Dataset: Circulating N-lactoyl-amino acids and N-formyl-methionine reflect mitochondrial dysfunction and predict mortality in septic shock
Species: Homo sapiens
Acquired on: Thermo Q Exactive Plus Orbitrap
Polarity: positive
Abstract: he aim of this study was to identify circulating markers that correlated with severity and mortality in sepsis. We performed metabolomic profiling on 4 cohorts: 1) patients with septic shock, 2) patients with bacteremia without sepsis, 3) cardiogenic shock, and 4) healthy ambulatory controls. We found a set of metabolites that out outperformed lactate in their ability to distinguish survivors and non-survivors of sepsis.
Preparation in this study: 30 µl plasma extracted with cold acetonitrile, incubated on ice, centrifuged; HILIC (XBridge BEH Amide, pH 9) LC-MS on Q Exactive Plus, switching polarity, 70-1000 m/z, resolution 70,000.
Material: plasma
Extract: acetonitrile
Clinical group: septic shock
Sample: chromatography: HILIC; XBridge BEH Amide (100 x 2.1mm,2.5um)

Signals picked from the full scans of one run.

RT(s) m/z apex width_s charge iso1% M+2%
295 381.105 2.4e5 6 - - -
295 251.036 1.8e5 5 - - -
295 397.079 1.4e5 7 - - -
295 198.073 1.4e5 8 - - -
295 200.997 1.2e5 12 - - -
295 260.083 8.6e4 8 - - -
295 218.059 7.6e4 9 - - -
295 127.019 6.9e4 5 - - -
295 956.922 5.7e4 8 - - -
295 70.792 4.5e4 5 - - -
295 88.022 4.3e4 8 - - -
297 169.986 5.2e5 9 - - -
297 171.076 2.6e5 21 - - -
297 145.049 2.2e5 4 - - -
297 216.030 8.9e4 8 - - -
297 350.049 6.6e4 8 - - -
297 181.053 5.4e4 9 - - -
298 229.124 9.7e5 8 - - -
298 859.843 8.4e5 17 1 24 12
298 167.031 2.6e5 5 - - -
298 168.063 2.4e5 5 - - -
298 418.171 2.2e5 5 - - -
298 244.111 1.8e5 9 - - -
298 180.102 1.4e5 6 - - -
298 291.120 8.1e4 5 - - -
298 202.144 7.2e4 6 - - -
299 206.135 7.1e5 6 - - -
299 205.121 6.4e5 6 - - -
299 586.358 4.1e5 5 - - -
299 104.992 3.6e5 7 - - -
299 208.140 3.6e5 6 - - -
299 188.176 1.9e5 34 - - -
299 299.153 1.8e5 9 - - -
299 633.163 1.3e5 7 - - -
299 655.145 1.3e5 6 - - -
299 316.136 1.3e5 7 - - -
299 210.160 1.2e5 5 - - -
299 187.108 1.1e5 6 - - -
299 86.032 1.0e5 6 - - -
299 197.090 9.5e4 5 - - -
